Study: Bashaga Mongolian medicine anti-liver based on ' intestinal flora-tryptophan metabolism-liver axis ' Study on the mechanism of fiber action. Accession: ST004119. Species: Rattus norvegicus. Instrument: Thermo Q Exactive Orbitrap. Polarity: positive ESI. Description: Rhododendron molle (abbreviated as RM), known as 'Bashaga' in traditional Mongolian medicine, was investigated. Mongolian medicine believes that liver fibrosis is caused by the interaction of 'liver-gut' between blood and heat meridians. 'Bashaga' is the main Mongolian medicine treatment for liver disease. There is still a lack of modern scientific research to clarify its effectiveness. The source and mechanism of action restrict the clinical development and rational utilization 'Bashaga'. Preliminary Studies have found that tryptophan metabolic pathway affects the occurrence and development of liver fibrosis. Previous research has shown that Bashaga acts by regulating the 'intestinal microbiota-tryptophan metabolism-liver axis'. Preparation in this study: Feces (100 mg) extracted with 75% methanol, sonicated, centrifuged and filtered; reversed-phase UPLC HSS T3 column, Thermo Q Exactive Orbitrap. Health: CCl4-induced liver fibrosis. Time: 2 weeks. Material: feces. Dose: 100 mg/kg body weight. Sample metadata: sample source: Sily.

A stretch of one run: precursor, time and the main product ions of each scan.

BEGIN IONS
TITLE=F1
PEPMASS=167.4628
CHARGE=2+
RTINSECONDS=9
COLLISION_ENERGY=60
53.9399 10
55.9352 69
67.9356 27
72.9379 73
80.9457 22
84.9305 10
90.9037 100
90.9483 10
102.9486 34
113.9644 19
116.9661 63
120.4665 29
126.9557 12
128.9509 9
131.9743 34
139.9821 10
142.9821 10
149.9404 51
END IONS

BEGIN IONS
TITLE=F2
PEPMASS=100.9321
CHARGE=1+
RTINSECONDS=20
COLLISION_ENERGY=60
55.0188 5
55.0551 100
58.0659 13
59.0500 33
59.9311 54
72.0453 4
72.9380 4
73.0405 4
76.9336 4
83.0498 24
89.0025 37
90.0011 6
98.0077 41
99.0064 6
END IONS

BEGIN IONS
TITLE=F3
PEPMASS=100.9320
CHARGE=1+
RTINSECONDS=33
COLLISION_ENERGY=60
53.0396 3
55.0186 5
55.0551 100
56.0502 4
58.0659 12
59.0500 27
59.9311 34
72.9375 6
73.0404 4
76.9337 4
83.0497 17
89.0026 23
90.9482 4
98.0077 18
99.0062 3
END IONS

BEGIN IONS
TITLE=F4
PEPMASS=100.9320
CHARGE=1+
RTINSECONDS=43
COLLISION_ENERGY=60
55.0187 7
55.0551 100
56.0504 3
56.9656 6
58.0660 13
59.0500 32
59.9311 30
72.0451 4
72.9379 6
73.0291 5
76.9336 3
83.0497 26
89.0025 22
98.0075 20
99.0064 4
END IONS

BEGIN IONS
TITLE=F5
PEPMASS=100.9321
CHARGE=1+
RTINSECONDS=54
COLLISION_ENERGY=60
55.0187 6
55.0551 100
56.0505 4
56.9654 4
58.0660 18
59.0500 34
59.9310 32
72.0452 5
72.9380 7
73.0292 5
83.0499 31
89.0025 22
90.0016 5
93.0885 3
98.0077 22
END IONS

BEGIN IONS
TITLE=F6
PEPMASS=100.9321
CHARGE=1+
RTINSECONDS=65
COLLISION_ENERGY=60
55.0187 6
55.0551 100
56.9656 3
58.0659 15
58.9986 25
59.0499 28
59.9311 45
59.9994 12
72.0452 4
72.9377 3
73.0291 3
73.0403 4
76.9337 5
77.0091 15
78.0097 7
83.0497 26
89.0024 23
98.0077 15
END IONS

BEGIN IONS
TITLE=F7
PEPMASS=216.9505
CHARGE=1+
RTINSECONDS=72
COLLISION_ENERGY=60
68.9829 5
84.9603 5
86.9934 5
105.0037 5
116.9885 23
134.9989 100
135.9997 6
144.9831 6
153.0094 36
162.9937 84
163.9945 6
190.9886 37
191.9896 3
200.9729 6
END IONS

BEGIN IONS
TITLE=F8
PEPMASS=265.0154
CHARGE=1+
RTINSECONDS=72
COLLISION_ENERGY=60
84.9603 9
86.9932 7
105.0037 14
116.9882 8
134.9989 98
135.9998 4
136.9959 17
144.9834 8
153.0093 54
155.0066 9
162.9937 100
164.9913 26
190.9887 58
192.9863 21
200.9727 11
218.9835 95
219.9857 7
237.0132 8
END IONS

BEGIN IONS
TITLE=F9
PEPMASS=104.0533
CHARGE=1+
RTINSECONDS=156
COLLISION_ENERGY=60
56.0503 32
61.0115 100
END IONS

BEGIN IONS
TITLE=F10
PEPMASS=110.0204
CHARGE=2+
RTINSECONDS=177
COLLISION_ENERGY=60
72.9378 18
77.9993 6
87.0046 100
87.5062 6
88.0047 8
90.9482 11
96.0098 19
97.0100 7
98.5125 6
113.9639 73
115.9643 7
131.9743 32
END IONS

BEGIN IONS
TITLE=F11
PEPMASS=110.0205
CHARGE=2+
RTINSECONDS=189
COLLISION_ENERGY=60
72.9379 22
75.4967 4
77.9993 4
87.0047 100
87.5061 5
90.9482 11
96.0099 25
98.5124 5
113.9640 85
131.9744 33
END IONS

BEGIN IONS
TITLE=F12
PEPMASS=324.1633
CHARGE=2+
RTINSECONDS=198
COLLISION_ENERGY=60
55.0551 21
56.0503 23
74.0608 40
79.0549 24
84.0814 19
91.0549 13
103.0547 72
107.0496 21
120.0809 95
130.0650 12
131.0493 19
156.0806 19
163.0865 31
180.0806 11
181.0972 30
195.1041 17
210.1276 100
211.1311 12
END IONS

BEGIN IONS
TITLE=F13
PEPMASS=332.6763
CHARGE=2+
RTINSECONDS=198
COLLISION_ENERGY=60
55.0551 50
56.0504 37
67.0550 18
70.0660 21
74.0608 54
79.0550 46
82.0657 18
84.0814 72
91.0547 29
103.0546 84
107.0493 27
120.0810 100
133.0760 74
156.0806 21
181.0889 19
195.1040 22
210.1277 55
233.1283 35
END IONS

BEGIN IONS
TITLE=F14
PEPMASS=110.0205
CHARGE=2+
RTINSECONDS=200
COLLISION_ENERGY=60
55.9353 4
72.9378 25
77.9993 4
87.0046 100
87.5062 7
90.9482 13
96.0098 17
98.5125 7
113.9639 87
131.9743 32
END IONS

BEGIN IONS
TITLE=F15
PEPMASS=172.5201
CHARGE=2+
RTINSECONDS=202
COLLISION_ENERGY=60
55.9352 21
68.9428 8
70.0658 10
71.9300 100
72.9379 87
89.9403 57
90.9037 24
90.9482 19
92.0500 17
107.9508 61
113.9639 36
125.9612 39
130.9665 40
131.9743 9
148.0393 39
148.9769 96
161.0467 10
162.0552 39
END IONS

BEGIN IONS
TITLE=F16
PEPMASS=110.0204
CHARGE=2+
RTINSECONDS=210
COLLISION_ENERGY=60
72.9378 17
77.9993 5
87.0046 100
87.5062 5
90.9482 9
96.0098 22
98.5127 6
113.9639 69
131.9743 26
END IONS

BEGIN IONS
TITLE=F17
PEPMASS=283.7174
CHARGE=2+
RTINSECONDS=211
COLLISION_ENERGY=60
55.0551 5
69.0706 17
79.0549 13
84.0815 4
96.0813 19
113.1077 6
114.0916 100
115.0950 5
209.1647 5
322.2481 5
453.3434 4
END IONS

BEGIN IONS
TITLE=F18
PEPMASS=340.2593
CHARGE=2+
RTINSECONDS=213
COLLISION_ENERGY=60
55.0550 4
69.0706 18
79.0549 14
96.0813 24
113.1076 6
114.0916 100
115.0950 5
209.1646 5
END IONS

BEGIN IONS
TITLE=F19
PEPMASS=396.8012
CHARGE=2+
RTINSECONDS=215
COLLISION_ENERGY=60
69.0706 16
79.0549 10
96.0813 21
113.1077 6
114.0916 100
115.0949 4
209.1648 8
226.1914 3
228.1594 3
322.2477 4
435.3316 3
END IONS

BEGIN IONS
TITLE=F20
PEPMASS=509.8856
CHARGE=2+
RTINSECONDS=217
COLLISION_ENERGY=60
79.0549 8
96.0812 27
113.1076 12
114.0916 100
115.0949 4
209.1646 13
226.1913 4
227.1752 3
228.1589 5
END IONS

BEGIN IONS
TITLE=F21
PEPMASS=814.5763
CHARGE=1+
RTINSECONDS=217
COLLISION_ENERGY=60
323.2588 2
339.7459 2
480.9488 2
512.1417 2
814.5765 100
END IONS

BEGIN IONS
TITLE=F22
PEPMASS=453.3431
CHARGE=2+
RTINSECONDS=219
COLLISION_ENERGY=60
69.0706 11
79.0549 6
96.0812 22
113.1076 10
114.0916 100
115.0949 4
209.1647 13
226.1909 4
227.1750 3
228.1589 5
322.2475 4
435.3333 3
END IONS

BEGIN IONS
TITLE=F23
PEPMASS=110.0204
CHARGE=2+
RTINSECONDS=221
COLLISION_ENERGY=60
72.9378 10
77.9993 4
87.0046 100
87.5064 5
88.0045 3
90.9482 7
96.0098 21
97.0100 4
98.5125 7
113.9639 60
131.9742 26
END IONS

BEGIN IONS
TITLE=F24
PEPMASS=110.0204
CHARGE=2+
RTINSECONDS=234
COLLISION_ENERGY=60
72.9379 19
77.9995 5
87.0046 100
87.5057 5
90.9483 11
96.0098 22
98.5125 7
113.9640 80
131.9744 30
END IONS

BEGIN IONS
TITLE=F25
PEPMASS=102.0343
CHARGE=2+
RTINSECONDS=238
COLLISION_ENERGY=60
56.9656 100
58.0660 32
58.5054 3
60.0452 9
61.0404 10
67.5106 28
74.0971 5
76.5159 22
79.0185 21
88.0237 17
END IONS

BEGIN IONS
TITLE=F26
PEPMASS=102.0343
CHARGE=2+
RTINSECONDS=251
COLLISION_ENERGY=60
56.9656 100
58.0660 31
58.5054 3
60.0452 8
61.0404 10
67.5107 29
74.0607 4
74.0972 6
76.5158 23
79.0185 19
88.0237 15
END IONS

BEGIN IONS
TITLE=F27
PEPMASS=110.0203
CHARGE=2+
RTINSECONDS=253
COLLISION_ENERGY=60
72.9378 19
77.9993 3
87.0046 100
87.5058 5
88.0047 5
90.9482 10
96.0098 22
97.0098 4
98.5125 10
113.9639 72
131.9743 30
END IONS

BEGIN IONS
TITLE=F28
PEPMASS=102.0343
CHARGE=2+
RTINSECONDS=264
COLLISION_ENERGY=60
56.9657 100
58.0660 34
58.5054 5
60.0452 8
61.0404 9
67.5107 30
74.0608 4
74.0971 4
76.5159 24
79.0185 20
88.0237 16
END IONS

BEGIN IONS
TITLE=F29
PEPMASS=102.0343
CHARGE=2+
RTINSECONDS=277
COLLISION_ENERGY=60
56.9656 100
58.0660 33
58.5055 4
60.0452 8
61.0404 11
67.5106 23
74.0970 5
76.5159 22
79.0185 14
85.5211 3
88.0237 19
97.0292 3
END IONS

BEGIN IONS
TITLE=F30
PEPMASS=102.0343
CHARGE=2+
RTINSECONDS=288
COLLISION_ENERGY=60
56.9657 100
58.0660 42
58.5054 4
60.0452 10
61.0404 12
67.5107 27
74.0608 3
74.0971 7
76.5159 22
79.0185 21
88.0237 18
END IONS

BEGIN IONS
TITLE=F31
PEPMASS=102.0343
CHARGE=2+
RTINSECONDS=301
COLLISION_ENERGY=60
56.9656 100
58.0660 40
58.5054 5
60.0452 8
61.0405 11
67.5107 28
74.0970 5
76.5158 27
79.0185 17
88.0238 19
END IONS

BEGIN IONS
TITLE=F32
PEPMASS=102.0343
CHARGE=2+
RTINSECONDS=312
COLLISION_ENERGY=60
56.9657 100
58.0660 44
58.5054 6
60.0452 10
61.0404 10
67.5107 26
74.0608 4
74.0972 6
76.5159 25
79.0185 17
85.5211 4
88.0238 19
END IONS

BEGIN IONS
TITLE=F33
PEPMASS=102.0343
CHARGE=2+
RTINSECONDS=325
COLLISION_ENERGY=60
56.9657 100
58.0660 46
58.5054 6
60.0452 8
61.0405 11
67.5107 25
74.0608 4
74.0971 6
76.5159 19
79.0186 17
88.0238 18
END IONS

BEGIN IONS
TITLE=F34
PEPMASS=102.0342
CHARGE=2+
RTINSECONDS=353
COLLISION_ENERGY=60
56.9656 100
58.0660 52
58.5055 5
60.0452 13
61.0404 15
61.0487 3
67.5106 25
74.0607 4
74.0972 7
76.5159 22
79.0185 17
88.0238 18
92.3041 4
END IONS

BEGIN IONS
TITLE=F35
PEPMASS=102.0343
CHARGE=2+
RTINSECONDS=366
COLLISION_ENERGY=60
56.0503 3
56.9657 100
58.0660 68
58.5055 6
60.0453 12
61.0404 15
61.0486 4
67.5107 26
74.0608 4
74.0972 10
76.5159 23
79.0185 20
84.0813 3
85.5211 3
88.0237 18
END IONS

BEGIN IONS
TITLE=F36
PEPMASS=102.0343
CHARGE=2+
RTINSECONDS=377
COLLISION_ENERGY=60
56.9656 100
58.0660 74
58.5054 6
60.0452 16
61.0405 19
61.0485 6
67.5106 25
74.0606 6
74.0971 11
76.5158 28
79.0185 19
88.0237 22
END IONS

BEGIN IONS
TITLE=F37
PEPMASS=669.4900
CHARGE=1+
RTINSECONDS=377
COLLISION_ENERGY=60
180.1017 1
337.2410 1
355.2445 1
669.4905 100
END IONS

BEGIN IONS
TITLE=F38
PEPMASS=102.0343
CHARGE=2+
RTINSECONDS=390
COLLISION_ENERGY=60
56.0504 4
56.9657 100
58.0660 76
60.0452 17
61.0404 18
61.0486 4
67.5106 29
74.0608 5
74.0972 13
76.5159 24
79.0186 21
88.0237 20
92.3039 4
END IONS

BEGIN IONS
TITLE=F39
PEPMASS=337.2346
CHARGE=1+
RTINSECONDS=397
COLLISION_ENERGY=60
69.0561 6
79.0548 7
91.0549 8
105.0702 7
143.0856 10
143.8283 7
159.8462 7
337.2322 100
END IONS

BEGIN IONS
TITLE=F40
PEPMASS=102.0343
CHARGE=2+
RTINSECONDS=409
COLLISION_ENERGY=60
56.0503 4
56.9657 100
58.0660 94
58.5055 4
60.0453 22
61.0404 17
61.0486 6
67.5106 28
74.0609 7
74.0972 15
76.5158 23
79.0185 18
84.0816 3
88.0238 19
END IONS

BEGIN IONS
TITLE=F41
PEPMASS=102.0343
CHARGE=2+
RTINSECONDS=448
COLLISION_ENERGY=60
56.9656 62
58.0660 100
58.5054 6
60.0452 23
61.0403 18
61.0486 6
67.5106 20
74.0607 5
74.0972 14
76.5158 14
79.0186 14
88.0238 12
92.3018 3
END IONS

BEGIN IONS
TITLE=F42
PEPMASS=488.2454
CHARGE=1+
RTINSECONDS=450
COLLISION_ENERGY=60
51.9084 65
69.0707 72
79.0550 100
118.1184 70
139.9329 81
147.9215 71
438.3220 74
END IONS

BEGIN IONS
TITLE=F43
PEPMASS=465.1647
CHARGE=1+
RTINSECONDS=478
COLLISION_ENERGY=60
55.0550 12
69.0704 8
79.0550 9
81.0705 10
91.0547 15
93.0701 9
95.0498 13
97.9903 11
113.1245 8
123.0447 7
148.9202 8
219.8937 10
234.1061 8
294.0319 8
336.0380 9
465.1659 100
END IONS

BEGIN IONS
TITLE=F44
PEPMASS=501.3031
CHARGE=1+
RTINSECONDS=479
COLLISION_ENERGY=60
72.0314 72
84.9089 76
136.8266 88
193.1743 79
357.8436 100
END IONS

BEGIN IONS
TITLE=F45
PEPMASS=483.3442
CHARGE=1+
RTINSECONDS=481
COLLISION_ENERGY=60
59.0499 2
83.0860 3
91.0550 3
98.9845 3
123.8300 3
274.2254 3
354.8121 3
363.7585 3
461.7570 3
483.3460 100
END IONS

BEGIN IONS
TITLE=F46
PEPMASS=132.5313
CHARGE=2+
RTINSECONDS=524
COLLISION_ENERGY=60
59.9310 9
88.0048 15
88.5065 6
89.0025 100
89.5038 7
90.0011 6
97.0100 14
97.5120 8
98.0077 90
98.5085 8
100.5104 37
105.0703 6
107.0129 8
109.5156 11
115.9643 14
117.9597 72
118.9676 24
135.9701 24
END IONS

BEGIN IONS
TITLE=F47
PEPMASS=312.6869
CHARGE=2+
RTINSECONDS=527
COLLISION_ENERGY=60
55.0551 84
57.0342 26
57.0708 100
60.0816 33
67.0550 91
69.0705 33
79.0550 29
81.0706 81
91.0547 66
92.3021 24
92.3070 21
93.0705 66
95.0861 79
105.0704 75
109.1013 19
119.0858 65
129.0694 22
321.5256 19
END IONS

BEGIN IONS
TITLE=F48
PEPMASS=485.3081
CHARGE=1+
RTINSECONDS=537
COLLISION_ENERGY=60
59.0500 27
84.0812 18
87.0447 12
254.7795 7
478.0646 9
485.3079 100
END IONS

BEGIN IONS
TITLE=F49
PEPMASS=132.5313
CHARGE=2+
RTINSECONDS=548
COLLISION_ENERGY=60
59.9311 9
88.0048 17
88.5066 5
89.0025 100
89.5033 7
90.0012 7
97.0100 11
97.5121 8
98.0077 96
98.5088 8
100.5104 34
107.0129 7
109.5156 10
115.9643 14
117.9598 73
118.9678 25
135.9701 23
140.9753 6
END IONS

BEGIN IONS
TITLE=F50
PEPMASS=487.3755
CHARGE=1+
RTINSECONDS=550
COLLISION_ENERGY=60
82.9875 3
91.0545 3
106.0656 4
119.0857 3
126.9136 3
180.9776 3
352.4289 3
362.4062 3
470.7261 3
487.3789 100
END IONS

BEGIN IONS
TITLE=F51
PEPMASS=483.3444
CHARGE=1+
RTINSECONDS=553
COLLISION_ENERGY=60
59.0499 1
67.0549 1
78.1074 1
79.0552 1
80.0510 1
87.0445 1
92.0435 1
115.0672 1
252.0412 1
483.3447 100
END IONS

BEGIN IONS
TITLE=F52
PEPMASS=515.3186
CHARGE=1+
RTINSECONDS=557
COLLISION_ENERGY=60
91.0550 2
123.9070 2
194.0199 2
268.7462 2
515.3166 100
END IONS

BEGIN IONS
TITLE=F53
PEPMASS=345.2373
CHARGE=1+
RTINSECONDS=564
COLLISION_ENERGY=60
55.0552 5
56.0295 5
59.0498 9
65.0503 6
67.0548 5
105.0701 8
132.0809 8
141.0230 6
146.0964 12
160.1124 8
345.2378 100
END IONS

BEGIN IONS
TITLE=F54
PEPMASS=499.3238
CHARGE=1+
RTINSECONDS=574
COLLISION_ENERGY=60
57.0707 3
61.8914 2
63.0485 2
67.0550 2
73.0291 3
79.0622 2
89.0603 4
499.3208 100
END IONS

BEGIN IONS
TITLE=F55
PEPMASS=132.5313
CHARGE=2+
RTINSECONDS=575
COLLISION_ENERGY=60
59.9311 8
88.0048 15
88.5065 7
89.0025 100
89.5036 7
90.0011 6
97.0100 14
97.5121 7
98.0077 90
98.5088 6
99.0062 6
100.5104 37
107.0128 7
109.5156 11
115.9644 15
117.9598 70
118.9677 24
135.9701 24
END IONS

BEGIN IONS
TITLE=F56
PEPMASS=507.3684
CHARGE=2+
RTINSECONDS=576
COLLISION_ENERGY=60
71.0862 16
73.0292 31
85.1013 10
87.0449 15
89.0603 100
92.3015 10
92.3064 23
111.1179 8
115.8688 7
120.2708 9
133.0858 43
140.8195 7
177.1127 14
211.4352 8
228.1039 9
396.3489 10
556.3691 9
575.9269 9
END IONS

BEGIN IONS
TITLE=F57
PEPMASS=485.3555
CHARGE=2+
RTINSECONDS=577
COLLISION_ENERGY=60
69.0706 3
71.0863 19
73.0292 36
80.0552 6
85.1016 15
87.0445 27
87.3237 4
89.0602 100
92.3050 6
99.6372 3
102.0681 5
117.0915 3
133.0862 35
177.1115 13
205.1093 3
211.1962 3
219.1125 3
485.3615 5
END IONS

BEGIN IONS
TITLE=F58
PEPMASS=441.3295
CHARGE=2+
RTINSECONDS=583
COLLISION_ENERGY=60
67.0549 12
71.0862 24
73.0292 29
73.0655 13
79.0549 11
81.0705 19
87.0445 20
89.0603 100
91.0547 14
93.0701 20
95.0859 25
105.0704 24
107.0858 14
109.1014 15
119.0857 17
133.0858 42
149.0960 17
177.1118 13
END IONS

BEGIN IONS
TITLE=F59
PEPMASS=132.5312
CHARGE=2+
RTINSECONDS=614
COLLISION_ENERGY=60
59.9311 8
88.0048 13
88.5066 5
89.0025 100
89.5036 7
90.0011 8
97.0100 12
97.5121 6
98.0077 80
98.5088 6
100.5104 32
107.0128 7
109.5156 11
115.9643 13
117.9597 68
118.9677 21
135.9701 22
140.9755 6
END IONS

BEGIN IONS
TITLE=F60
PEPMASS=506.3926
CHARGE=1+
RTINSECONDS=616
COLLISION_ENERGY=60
148.0954 1
189.8682 1
403.3276 2
488.3805 1
506.3927 100
END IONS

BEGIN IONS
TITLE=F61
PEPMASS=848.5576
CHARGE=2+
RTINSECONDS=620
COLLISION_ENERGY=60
133.0861 25
177.1122 5
309.2785 100
310.2805 18
463.4379 3
606.5500 3
1090.5576 3
END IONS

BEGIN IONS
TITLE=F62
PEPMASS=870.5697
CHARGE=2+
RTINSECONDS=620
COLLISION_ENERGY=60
133.0858 21
177.1126 3
309.2782 100
310.2812 14
757.5319 4
899.5196 4
1129.9504 4
END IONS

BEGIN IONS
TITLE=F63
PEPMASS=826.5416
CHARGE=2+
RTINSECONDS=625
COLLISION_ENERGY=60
133.0860 20
177.1118 4
309.2785 100
310.2799 4
END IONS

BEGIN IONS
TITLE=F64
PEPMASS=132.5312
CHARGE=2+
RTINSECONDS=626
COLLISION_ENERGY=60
59.9311 8
88.0048 14
89.0025 98
89.5035 6
90.0012 7
97.0100 14
97.5121 8
98.0077 100
98.5089 7
99.0063 8
100.5104 34
107.0129 10
109.5155 13
115.9643 15
117.9597 75
118.9677 26
119.9573 6
135.9700 22
END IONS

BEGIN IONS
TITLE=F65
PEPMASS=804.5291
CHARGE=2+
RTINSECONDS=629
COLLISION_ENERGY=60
111.0440 4
133.0860 22
309.2783 100
309.3142 4
310.2820 9
END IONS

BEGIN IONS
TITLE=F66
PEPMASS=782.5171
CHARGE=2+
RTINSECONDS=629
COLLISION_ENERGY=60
111.0441 4
124.9995 11
133.0860 26
177.1111 3
184.0732 32
309.2438 4
309.2784 100
310.2809 4
486.5887 3
825.3575 3
END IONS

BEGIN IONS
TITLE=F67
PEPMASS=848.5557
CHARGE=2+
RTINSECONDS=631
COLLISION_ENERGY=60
133.0860 22
177.1120 4
309.2786 100
310.2815 4
END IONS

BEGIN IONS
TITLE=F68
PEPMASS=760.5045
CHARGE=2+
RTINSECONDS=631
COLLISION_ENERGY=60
109.1017 3
111.0443 10
121.1016 3
125.0000 9
133.0862 28
184.0730 18
309.2787 100
310.2815 9
1481.8988 3
END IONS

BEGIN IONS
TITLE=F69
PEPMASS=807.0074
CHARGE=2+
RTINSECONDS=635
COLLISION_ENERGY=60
133.0859 5
177.1120 3
184.0738 5
261.1311 4
309.2785 100
310.2823 8
393.2102 7
437.2337 8
481.2610 8
657.4519 7
701.4795 4
721.5095 4
895.8648 4
1155.6588 6
1287.7169 80
1288.7209 22
1331.7551 38
1419.8751 5
END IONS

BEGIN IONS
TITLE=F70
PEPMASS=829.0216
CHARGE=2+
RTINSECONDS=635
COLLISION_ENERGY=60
133.0860 6
309.2784 100
310.2801 9
393.2060 6
437.2358 6
481.2603 6
525.2863 6
910.4625 5
1082.5736 5
1331.7491 84
1332.7428 25
1375.7797 33
1376.8025 7
1419.8826 6
1420.8903 5
1463.8969 17
1511.7473 6
1640.0227 7
END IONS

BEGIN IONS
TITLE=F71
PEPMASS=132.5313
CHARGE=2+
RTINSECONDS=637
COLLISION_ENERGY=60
59.9311 9
88.0048 13
89.0025 91
89.5038 8
90.0012 6
97.0100 14
97.5122 7
98.0077 100
98.5087 6
99.0063 7
100.5104 32
107.0129 10
109.5156 11
115.9643 14
117.9598 78
118.9678 25
135.9702 24
140.9754 5
END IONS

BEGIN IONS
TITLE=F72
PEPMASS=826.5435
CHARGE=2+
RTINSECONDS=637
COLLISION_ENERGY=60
133.0859 17
309.2784 100
310.2827 5
826.5527 4
1388.0964 3
END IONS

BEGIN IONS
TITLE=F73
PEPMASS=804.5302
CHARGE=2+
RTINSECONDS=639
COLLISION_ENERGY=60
121.1009 3
133.0858 21
309.2784 100
310.2816 13
1130.6591 4
1347.4507 4
END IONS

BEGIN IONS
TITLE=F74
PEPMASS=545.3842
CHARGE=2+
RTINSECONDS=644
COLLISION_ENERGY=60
80.0553 4
85.1020 20
87.0445 29
89.0602 100
91.0547 50
92.3067 5
93.0703 22
95.0495 26
103.0546 12
121.0649 48
131.0706 5
133.0860 42
146.0960 9
147.0805 10
165.0912 18
177.1115 13
289.2526 10
333.2793 4
END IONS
